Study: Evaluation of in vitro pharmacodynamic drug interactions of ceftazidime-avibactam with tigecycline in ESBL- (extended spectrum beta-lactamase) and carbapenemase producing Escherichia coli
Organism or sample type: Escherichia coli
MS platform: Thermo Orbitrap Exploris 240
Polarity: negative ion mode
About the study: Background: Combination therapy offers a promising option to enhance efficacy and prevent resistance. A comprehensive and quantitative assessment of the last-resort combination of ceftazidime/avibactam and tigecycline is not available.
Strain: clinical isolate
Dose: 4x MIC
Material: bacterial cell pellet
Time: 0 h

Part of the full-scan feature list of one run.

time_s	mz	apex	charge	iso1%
687	158.9393	3.7e5	-	-
687	73.5676	1.8e5	-	-
687	662.6030	1.7e5	-	-
687	194.9970	8.7e4	-	-
687	309.0399	1.2e5	-	-
687	205.0355	1.1e5	-	-
687	414.5472	7.6e4	-	-
688	191.0199	3.8e5	1	10
688	306.0404	2.2e5	-	-
688	387.2254	1.3e5	1	18
688	404.5538	1.2e5	2	53
688	735.6110	7.8e4	2	47
688	809.1543	3.8e5	1	37
688	735.1099	2.4e5	1	15
688	746.1007	1.6e5	1	20
688	106.0412	1.1e5	-	-
689	831.1368	1.6e5	1	38
689	217.0831	1.4e5	-	-
690	245.9712	1.9e6	1	4
690	320.0980	6.9e5	1	6
690	187.9843	3.0e5	-	-
690	808.1180	2.8e5	1	23
690	165.9603	2.6e5	-	-
690	100.9337	2.0e5	-	-
690	152.0599	1.6e5	-	-
690	78.9591	1.4e5	-	-
690	181.9765	1.0e5	-	-
690	363.0558	8.7e4	-	-
690	205.9948	8.6e4	-	-
690	183.9709	2.0e6	1	3
690	102.0561	1.9e6	1	5
690	315.0812	1.9e6	1	10
690	133.0523	9.8e5	-	-
690	150.0594	8.9e5	-	-
690	148.0502	7.3e5	1	6
690	168.0280	6.3e5	1	8
690	146.0499	6.3e5	1	19
690	331.0552	5.4e5	1	12
690	106.0696	4.8e5	-	-
690	146.0702	4.2e5	-	-
690	250.9880	3.6e5	-	-
690	201.9815	3.3e5	-	-
690	184.9710	2.5e5	-	-
690	228.0491	2.3e5	-	-
690	227.9607	2.3e5	-	-
690	146.0512	2.2e5	-	-
690	246.9712	1.9e5	1	20
690	146.0534	1.4e5	-	-
690	146.0553	9.8e4	-	-
690	146.0368	7.9e4	-	-
691	146.0493	5.8e5	-	-
691	337.0633	4.7e5	1	11
691	146.0226	3.3e5	-	-
691	353.0374	3.1e5	-	-
691	336.0720	2.1e5	-	-
691	342.0801	1.7e5	-	-
691	146.0523	1.5e5	-	-
691	173.0447	1.4e5	-	-
691	146.0390	1.2e5	-	-
692	146.0709	2.5e5	-	-
692	244.0140	1.1e5	-	-
692	243.9768	1.0e5	-	-
692	218.0672	1.7e5	-	-
692	359.0454	1.5e5	-	-
692	375.0194	1.1e5	-	-
692	358.0543	1.1e5	-	-
693	183.9709	1.7e6	-	-
693	163.0403	6.5e5	1	12
693	98.0249	5.8e5	-	-
693	132.0304	5.4e5	-	-
693	101.0245	1.2e5	-	-
693	91.0554	2.1e5	-	-
693	133.9919	8.8e4	-	-
693	145.0145	7.7e4	-	-
694	305.0790	5.0e5	-	-
694	181.0508	2.3e5	-	-
694	180.9910	2.3e5	-	-
694	311.0017	1.2e5	-	-
694	231.0236	1.1e5	-	-
694	321.0530	1.1e5	-	-
694	310.0958	1.0e5	-	-
695	218.9424	1.4e5	-	-
695	327.0611	1.0e5	-	-
695	271.9906	8.7e4	-	-
695	132.0304	8.2e5	1	5
695	91.0506	3.4e5	-	-
695	135.0405	3.3e5	-	-
695	145.9827	1.2e5	-	-
696	295.0767	5.8e5	-	-
696	311.0508	1.2e5	-	-
697	235.9691	3.1e5	-	-
697	251.9847	1.4e5	-	-
697	121.0297	1.2e5	-	-
697	304.9793	9.9e4	-	-
697	291.0633	9.1e4	-	-
697	127.9721	7.9e4	-	-
697	218.0469	8.7e4	-	-
698	134.8948	2.2e6	-	-
698	61.0182	2.1e6	-	-
698	165.0195	3.6e5	-	-
698	192.9116	1.2e5	-	-
698	136.8918	6.7e5	-	-
698	135.8950	2.2e5	1	8
698	237.9530	9.0e4	-	-
698	240.0289	8.3e4	-	-
698	274.1047	8.3e4	-	-
699	61.0182	2.0e6	-	-
699	221.0215	4.4e5	-	-
699	146.9662	3.3e5	-	-
699	195.9061	3.3e5	-	-
699	132.9004	1.0e5	-	-
700	155.0020	5.2e5	-	-
700	73.0296	4.7e5	-	-
700	179.0383	1.4e5	-	-
701	134.8949	2.0e6	-	-
701	116.9287	6.0e5	-	-
702	61.0181	1.9e6	-	-
702	146.9661	4.6e5	-	-
702	236.9530	5.7e5	-	-
702	135.8950	2.0e5	-	-
703	134.8948	1.6e6	-	-
703	111.0201	9.1e4	-	-
704	156.9911	5.2e5	-	-
704	83.0252	3.6e5	-	-
704	243.0625	1.3e5	-	-
704	405.0323	8.6e4	-	-
704	231.0988	2.1e6	1	9
704	345.0110	1.2e5	1	14
704	357.0038	9.6e4	-	-
704	360.9851	8.0e4	-	-
705	146.0461	4.9e5	-	-
705	188.0567	1.9e5	1	8
705	239.0675	1.7e5	1	14
705	61.0181	2.0e6	-	-
705	279.0600	1.0e5	-	-
707	73.0296	4.4e5	-	-
707	83.0252	3.5e5	1	5
708	313.9311	8.8e4	-	-
708	210.9318	8.1e4	-	-
709	117.0194	8.6e5	-	-
709	179.0383	1.4e5	-	-
710	172.9581	2.0e5	-	-
711	155.0021	4.6e5	-	-
712	119.9471	7.7e4	-	-
712	160.0617	3.1e5	1	6
713	146.9661	1.6e6	-	-
713	174.0410	7.9e5	1	6
714	61.0182	2.1e6	-	-
714	106.0412	1.1e5	-	-
714	145.0508	9.6e4	-	-
715	111.0201	9.6e4	-	-
715	236.9784	8.6e4	-	-
717	117.0019	3.0e5	-	-
717	89.0245	2.8e5	-	-
717	117.0141	1.1e5	-	-
717	221.0045	9.0e4	-	-
718	174.9781	8.5e4	-	-
718	201.9971	1.3e6	1	5
718	300.9919	1.8e5	-	-
719	99.0089	1.6e6	1	4
719	273.0020	2.7e5	1	13
719	279.0100	2.3e5	-	-
719	199.0226	2.0e5	-	-
719	316.9659	1.4e5	-	-
719	397.0371	1.3e5	-	-
719	294.9838	1.2e5	-	-
719	217.9449	1.1e5	1	21
719	413.0111	9.4e4	-	-
720	257.0281	1.3e6	1	9
720	214.9875	8.8e4	-	-
720	61.0181	2.1e6	-	-
720	216.9447	9.9e5	1	5
720	171.0066	2.6e5	-	-
722	117.0227	3.5e5	-	-
722	117.0256	1.2e5	-	-
724	61.0182	2.0e6	-	-
724	229.0120	4.6e5	1	6
724	313.9313	8.6e4	-	-
724	116.9287	4.7e5	-	-
724	401.0163	1.2e5	-	-
725	229.9920	1.4e5	-	-
725	101.0245	1.8e6	1	4
725	347.0403	9.1e5	1	9
726	134.8948	1.4e6	-	-
726	96.9697	2.2e5	-	-
726	168.9910	1.5e5	-	-
726	244.9397	1.2e5	-	-
726	227.9370	1.1e5	-	-
726	200.9499	9.3e4	-	-
727	628.0561	7.2e5	1	22
727	302.5338	6.9e5	2	22
727	158.9393	3.2e5	-	-
727	644.0301	2.2e5	1	24
727	67.3423	2.1e5	-	-
727	636.0432	1.0e5	2	47
728	116.9287	6.0e5	-	-
728	83.0252	3.4e5	-	-
728	237.9531	7.8e4	-	-
729	208.9348	2.3e5	-	-
729	235.9537	1.1e5	-	-
729	313.9311	1.1e5	-	-
729	210.9318	1.0e5	-	-
729	286.9121	7.8e4	-	-
730	61.0182	1.9e6	-	-
730	155.0021	4.3e5	-	-
730	83.0252	3.6e5	-	-
730	278.0006	1.0e5	-	-
732	61.0182	1.9e6	-	-
732	306.0499	8.2e5	1	10
732	243.0987	5.4e5	1	10
732	131.0351	1.7e5	-	-
733	146.9661	1.6e6	-	-
734	83.0251	4.0e5	-	-
734	313.0445	2.1e5	1	10
734	106.0412	1.1e5	-	-
734	196.9945	8.8e4	-	-
735	61.0181	1.9e6	-	-
735	119.9471	8.0e4	-	-
735	172.9581	2.2e5	-	-
735	179.0383	1.6e5	-	-
736	247.0937	3.5e5	1	10
737	73.0295	4.9e5	-	-
738	61.9890	1.5e5	-	-
738	147.0319	9.8e4	-	-
740	134.8649	1.1e5	-	-
740	232.0076	1.9e5	1	6
740	250.9817	1.2e5	-	-
741	129.0195	6.1e5	-	-
741	766.1073	1.7e5	1	25
741	401.5292	9.5e4	2	30
742	156.9910	4.6e5	-	-
742	132.8680	2.1e5	-	-
742	562.0480	1.9e5	1	25
742	383.5485	1.1e5	2	45
742	606.0742	4.3e5	1	20
742	393.5421	2.6e5	-	-
743	273.1206	7.3e5	1	11
743	255.1100	1.7e5	1	11
745	96.9697	1.4e6	-	-
745	134.8948	1.0e6	-	-
745	129.0195	7.0e5	1	6
745	148.0334	3.9e5	1	20
745	165.0195	3.1e5	1	11
745	78.9591	1.9e5	-	-
745	251.0038	1.1e5	-	-
745	233.0780	1.8e6	1	7
745	272.8833	4.9e5	-	-
745	195.9060	4.3e5	1	8
745	246.9552	2.1e5	-	-
745	192.9115	1.4e5	-	-
745	273.8832	1.1e5	1	20
745	184.9549	1.0e5	-	-
745	160.0253	8.5e4	-	-
747	134.8951	4.6e5	-	-
747	274.8723	3.4e5	-	-
747	294.0498	7.6e4	-	-
747	227.1039	2.4e5	1	12
747	343.0915	1.7e5	1	12
748	245.1144	7.6e5	1	11
748	198.8992	1.5e5	-	-
748	73.0296	4.9e5	-	-
748	196.9009	7.8e4	-	-
749	292.9236	9.5e5	-	-
749	278.9498	2.1e5	-	-
749	158.9256	1.7e5	-	-
749	390.9009	1.3e5	-	-
749	198.9835	8.1e4	-	-
750	216.9286	3.9e5	-	-
750	412.8828	3.8e5	-	-
750	178.9729	2.5e5	-	-
750	182.9971	2.1e5	-	-
750	334.8800	1.8e5	-	-
750	133.9919	1.3e5	-	-
750	512.8230	1.3e5	-	-
750	414.8465	1.1e5	-	-
750	510.8591	9.0e4	-	-
750	532.8411	8.8e4	-	-
750	196.8890	8.2e4	-	-
750	178.8845	1.2e6	-	-
750	197.8951	1.2e6	-	-
750	231.0988	6.9e5	1	9
750	314.9056	5.1e5	-	-
750	198.8934	2.8e5	-	-
750	229.0120	2.0e5	-	-
750	330.8796	1.8e5	-	-
750	198.9180	1.6e5	-	-
750	207.9922	1.2e5	-	-
750	196.9509	8.3e4	-	-
751	174.9471	7.2e5	-	-
751	213.0882	3.4e5	1	10
751	254.9134	3.4e5	-	-
751	329.0759	1.7e5	-	-
751	428.8566	1.5e5	-	-
751	232.9025	1.4e5	-	-
751	326.9890	8.0e4	-	-
752	296.8202	1.5e5	1	24
752	179.8847	1.2e5	-	-
752	184.9858	1.9e5	-	-
753	450.8385	9.1e4	-	-
753	184.9586	1.1e5	-	-
753	166.9753	8.9e4	-	-
754	434.8646	9.6e4	-	-
755	152.9865	3.6e5	-	-
755	257.9749	1.4e5	-	-
755	61.0182	2.0e6	-	-
755	236.9028	1.3e5	-	-
756	336.8878	9.9e4	-	-
758	274.8723	3.6e5	-	-
758	273.8832	9.8e4	1	18
758	136.0438	8.8e4	-	-
759	191.0199	1.4e6	1	8
759	272.8833	5.0e5	-	-
759	195.9060	3.3e5	1	12
759	217.0831	2.5e5	1	11
759	268.9161	1.5e5	-	-
759	192.9115	1.2e5	-	-
760	134.8948	5.5e5	-	-
760	155.0019	4.9e5	1	3
760	73.0295	4.7e5	-	-
760	133.0144	3.0e5	-	-
760	116.9287	2.3e5	-	-
761	62.7836	2.6e5	-	-
761	643.9579	9.0e4	-	-
762	83.0251	3.9e5	-	-
762	523.9994	1.8e5	1	10
762	545.9810	1.8e5	1	10
763	61.0181	2.1e6	-	-
763	62.7837	4.8e5	-	-
763	448.0046	2.7e5	1	13
763	587.0296	2.2e5	1	21
763	685.0060	1.1e5	-	-
763	463.9783	1.1e5	1	13
763	356.1040	9.6e4	1	21
763	603.0036	9.1e4	1	28
764	134.8948	5.2e5	-	-
764	205.0355	3.1e5	1	8
764	65.0146	1.8e5	-	-
764	168.9814	1.3e5	-	-
765	618.0853	6.9e5	1	19
765	259.0225	1.8e5	1	9
765	421.9704	9.6e4	-	-
765	377.0344	7.7e4	2	26
766	133.0144	4.7e5	-	-
767	233.0781	8.0e5	1	8
767	420.0221	4.7e5	1	13
767	442.0039	1.2e5	1	14
768	133.0144	4.7e5	-	-
768	73.0296	4.7e5	-	-
768	404.0483	1.3e5	1	16
768	345.0081	1.1e5	-	-
769	155.0019	5.4e5	-	-
769	570.0827	1.1e5	1	14
769	246.0276	2.2e5	-	-
769	248.0303	8.6e4	-	-
770	124.0197	1.7e5	-	-
770	106.0412	9.6e4	-	-
770	246.0338	8.9e4	-	-
770	366.9902	8.5e4	-	-
771	269.0129	1.6e5	-	-
772	89.0245	3.3e5	1	4
772	219.0624	1.1e5	-	-
772	359.0156	1.1e5	-	-
772	360.9640	9.6e4	-	-
772	138.9708	8.2e4	-	-
774	155.0019	5.2e5	-	-
775	678.0950	8.9e5	1	21
775	73.0296	4.6e5	-	-
775	349.5357	1.4e5	2	22
775	700.0772	9.3e4	1	32
777	147.0301	3.9e5	-	-
777	83.0251	3.9e5	-	-
777	119.0171	2.8e5	-	-
777	146.9661	2.4e5	-	-
777	259.0226	2.1e5	1	8
778	115.0038	2.0e6	1	3
778	71.0139	5.5e5	1	3
779	116.9287	2.3e5	-	-
779	115.0038	1.7e6	1	4
780	73.0296	4.5e5	-	-
780	289.0332	5.1e5	1	7
780	146.9661	3.4e5	-	-
782	179.0383	1.5e5	-	-
782	314.9306	7.9e4	-	-
782	83.0251	3.5e5	-	-
783	133.0145	3.6e5	-	-
784	73.0296	4.3e5	-	-
784	61.0181	1.9e6	-	-
784	173.0093	7.3e5	1	7
784	146.9661	3.2e5	-	-
785	194.9060	1.4e6	-	-
785	374.0633	3.2e5	2	29
785	362.0513	2.0e6	1	10
785	129.0195	3.7e5	1	5
785	147.0301	2.8e5	-	-
785	85.0296	1.3e5	-	-
785	111.0089	8.0e4	-	-
786	73.0295	4.7e5	-	-
786	601.1621	4.4e5	1	24
786	189.0519	1.2e5	-	-
786	384.0333	8.9e4	1	15
